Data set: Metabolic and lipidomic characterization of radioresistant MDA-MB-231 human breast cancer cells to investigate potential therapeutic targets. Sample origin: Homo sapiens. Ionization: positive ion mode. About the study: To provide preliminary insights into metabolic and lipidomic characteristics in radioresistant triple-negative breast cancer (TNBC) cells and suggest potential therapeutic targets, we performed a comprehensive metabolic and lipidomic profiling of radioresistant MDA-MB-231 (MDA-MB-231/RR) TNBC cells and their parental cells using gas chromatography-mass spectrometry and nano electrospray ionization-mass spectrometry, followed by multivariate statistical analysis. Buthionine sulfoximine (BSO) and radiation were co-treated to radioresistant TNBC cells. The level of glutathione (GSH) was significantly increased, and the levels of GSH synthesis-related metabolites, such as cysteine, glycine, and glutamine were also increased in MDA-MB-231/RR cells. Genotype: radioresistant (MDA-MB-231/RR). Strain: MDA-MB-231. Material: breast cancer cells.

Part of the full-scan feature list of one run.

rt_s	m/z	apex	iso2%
46	507.6	6.2e4	-
46	789.5	5.0e4	-
46	576.4	3.8e4	-
46	563.1	4.7e4	-
46	732.5	4.9e4	-
46	1012.3	1.4e5	-
46	804.3	6.8e4	-
47	802.3	8.8e4	-
47	819.4	6.4e4	-
47	595.0	5.1e4	-
47	816.1	3.7e4	-
47	800.3	7.0e4	-
47	802.8	1.4e5	-
47	802.9	1.3e5	-
47	1010.8	1.2e5	-
47	1010.2	5.5e4	-
47	594.7	5.2e4	-
47	818.7	7.1e4	-
47	817.1	4.4e4	-
47	1010.5	9.2e4	-
47	818.2	5.3e4	-
47	788.2	9.4e4	-
47	803.5	9.6e4	-
47	800.7	9.6e4	-
47	785.3	4.6e4	-
48	1013.0	7.1e4	-
48	761.1	5.6e4	-
48	782.5	3.7e4	-
48	760.5	1.3e5	-
48	804.0	8.0e4	-
48	610.2	4.2e4	-
48	532.1	3.7e4	-
48	592.3	3.7e4	-
48	895.4	3.6e4	-
48	819.9	5.2e4	-
48	563.2	4.5e4	-
48	761.5	7.5e4	-
48	1010.3	6.6e4	-
48	775.1	3.9e4	-
48	585.1	3.8e4	-
48	1035.7	3.8e4	-
48	563.1	4.8e4	-
48	758.7	4.4e4	-
48	585.1	3.9e4	-
49	578.5	4.7e4	-
49	816.7	4.5e4	-
49	803.2	1.4e5	-
49	1012.2	1.4e5	-
49	818.9	8.7e4	-
49	1009.3	5.5e4	-
49	610.7	5.1e4	-
49	610.6	4.6e4	-
49	802.0	9.2e4	-
49	985.4	3.7e4	-
49	1011.3	1.9e5	-
49	1011.7	1.5e5	-
49	788.9	5.9e4	-
49	608.3	4.0e4	-
49	805.0	3.9e4	-
49	789.6	3.8e4	-
49	508.7	3.9e4	-
50	786.6	1.3e5	-
50	1013.3	8.3e4	-
50	1010.5	8.1e4	-
50	761.4	8.0e4	-
50	784.7	4.7e4	-
50	532.1	4.0e4	-
50	734.5	3.7e4	-
50	797.2	3.8e4	-
50	800.7	8.2e4	-
50	1009.4	5.9e4	-
50	594.8	5.0e4	-
50	758.6	5.0e4	-
50	608.7	4.5e4	-
50	718.3	3.6e4	-
50	732.6	5.4e4	-
50	585.1	4.7e4	-
50	592.9	4.5e4	-
50	895.9	3.8e4	-
50	576.7	4.1e4	-
50	610.3	3.7e4	-
51	786.8	1.7e5	-
51	802.0	8.4e4	-
51	1012.5	1.1e5	-
51	819.0	7.6e4	-
51	609.2	5.1e4	-
51	775.3	3.8e4	-
51	720.2	3.8e4	-
51	789.1	5.7e4	-
51	720.4	5.2e4	-
51	578.9	4.5e4	-
51	785.4	4.9e4	-
51	789.4	4.5e4	-
51	762.6	4.5e4	-
51	784.7	4.3e4	-
51	720.6	3.6e4	-
51	1012.4	1.4e5	-
51	804.6	5.3e4	-
51	786.1	1.0e5	-
51	817.8	3.8e4	-
52	787.1	1.6e5	-
52	758.8	4.8e4	-
52	803.9	9.4e4	-
52	732.5	7.0e4	-
52	578.8	5.2e4	-
52	1014.3	4.5e4	-
52	817.0	4.4e4	-
52	1010.0	4.3e4	-
52	480.5	3.8e4	-
52	508.6	3.7e4	-
52	1011.6	1.7e5	-
52	785.1	4.8e4	-
52	761.6	7.0e4	-
52	759.1	3.7e4	-
52	506.6	1.8e5	-
52	746.5	4.0e4	-
52	578.2	3.9e4	-
52	733.2	3.8e4	-
53	1011.2	1.8e5	-
53	785.3	5.1e4	-
53	786.2	8.7e4	-
53	819.4	6.8e4	-
53	592.8	4.6e4	-
53	609.5	3.9e4	-
53	832.7	3.7e4	-
53	800.8	9.7e4	-
53	593.9	3.6e4	-
53	817.0	4.8e4	-
53	761.3	5.5e4	-
53	611.0	5.0e4	-
53	563.1	4.5e4	-
53	1010.4	6.4e4	-
53	785.8	5.0e4	-
53	789.5	4.2e4	-
53	798.0	4.0e4	-
53	782.6	3.6e4	-
54	608.8	4.7e4	-
54	733.5	3.8e4	-
54	1013.2	7.6e4	-
54	609.0	3.8e4	-
54	1011.7	1.5e5	-
54	1010.9	1.4e5	-
54	833.0	3.7e4	-
54	532.2	4.4e4	-
54	594.3	3.6e4	-
55	761.6	7.7e4	-
55	585.1	4.8e4	-
55	800.2	5.7e4	-
55	746.5	3.6e4	-
55	789.1	7.5e4	-
55	563.4	3.8e4	-
55	1012.9	6.7e4	-
56	578.8	4.7e4	-
56	803.5	9.9e4	-
56	775.2	3.9e4	-
56	802.2	8.9e4	-
56	986.3	3.8e4	-
56	819.2	8.5e4	-
56	761.4	7.4e4	-
56	594.2	5.2e4	-
56	1011.5	1.7e5	-
56	787.0	1.5e5	-
56	786.0	7.9e4	-
56	720.4	4.9e4	-
56	595.3	4.0e4	-
56	782.7	3.8e4	-
56	803.0	1.5e5	-
56	801.7	9.0e4	-
56	1009.8	4.8e4	-
56	815.1	4.0e4	-
56	579.0	4.9e4	-
56	576.8	4.2e4	-
57	803.4	1.1e5	-
57	785.6	4.4e4	-
57	800.7	9.5e4	-
57	578.6	5.1e4	-
57	595.0	4.8e4	-
57	758.4	4.4e4	-
57	760.6	1.3e5	-
57	1012.2	1.3e5	-
57	818.9	8.1e4	-
57	1009.2	6.3e4	-
57	818.1	4.2e4	-
57	610.6	4.1e4	-
57	832.0	3.8e4	-
57	611.2	3.7e4	-
57	789.8	3.6e4	-
57	1010.5	7.3e4	-
57	816.8	4.0e4	-
57	508.7	3.6e4	-
57	592.9	3.6e4	-
57	820.1	5.1e4	-
57	784.8	3.9e4	-
58	802.7	1.1e5	-
58	1013.1	6.4e4	-
58	787.4	1.5e5	-
58	1169.4	3.6e4	-
58	801.2	8.7e4	-
58	802.0	7.1e4	-
58	784.6	4.8e4	-
